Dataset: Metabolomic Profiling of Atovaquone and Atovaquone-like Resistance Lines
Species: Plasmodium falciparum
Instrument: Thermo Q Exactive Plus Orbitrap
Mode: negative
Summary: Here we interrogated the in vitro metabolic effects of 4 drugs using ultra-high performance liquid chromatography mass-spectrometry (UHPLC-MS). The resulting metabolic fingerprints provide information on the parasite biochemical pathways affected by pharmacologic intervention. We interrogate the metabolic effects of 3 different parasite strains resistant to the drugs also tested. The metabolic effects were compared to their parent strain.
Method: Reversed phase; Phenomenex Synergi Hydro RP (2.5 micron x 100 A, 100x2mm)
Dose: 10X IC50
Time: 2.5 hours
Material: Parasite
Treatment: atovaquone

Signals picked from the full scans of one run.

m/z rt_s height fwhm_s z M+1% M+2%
133.014 709 6.5e5 5 - - -
276.965 709 1.1e5 13 - - -
127.466 709 4.4e5 9 - - -
175.077 709 2.7e5 3 - - -
175.083 709 1.7e5 4 - - -
133.027 709 1.7e5 11 - - -
174.988 709 1.5e5 9 - - -
177.042 709 1.4e5 7 - - -
354.087 709 1.4e5 7 - - -
703.166 709 1.2e5 7 1 25 -
132.040 709 1.1e5 5 - - -
174.707 710 2.3e5 3 - - -
201.032 710 2.1e5 14 - - -
174.995 710 1.9e5 6 - - -
175.365 710 1.3e5 7 - - -
132.019 710 1.2e5 7 - - -
174.994 711 2.1e5 9 - - -
175.069 711 1.2e5 9 - - -
175.001 711 1.1e5 7 - - -
132.015 711 1.4e5 9 - - -
159.013 711 1.2e5 6 - - -
175.066 712 2.1e5 3 - - -
132.014 712 1.1e5 2 - - -
132.045 712 1.1e5 9 - - -
161.045 712 9.3e4 2 - - -
175.078 712 2.0e5 6 - - -
221.039 712 1.1e5 16 - - -
175.059 713 5.7e5 7 1 6 -
175.012 713 5.1e5 6 - - -
147.030 713 3.0e5 10 - - -
508.190 713 2.3e5 7 1 22 -
650.280 713 1.7e5 6 1 29 -
175.084 713 1.2e5 8 - - -
550.108 713 1.0e5 13 - - -
174.990 713 9.3e4 12 - - -
175.016 713 1.9e5 5 - - -
132.046 713 1.3e5 3 - - -
291.047 713 8.6e4 8 - - -
175.013 714 5.2e5 4 - - -
474.236 714 2.3e5 9 1 23 -
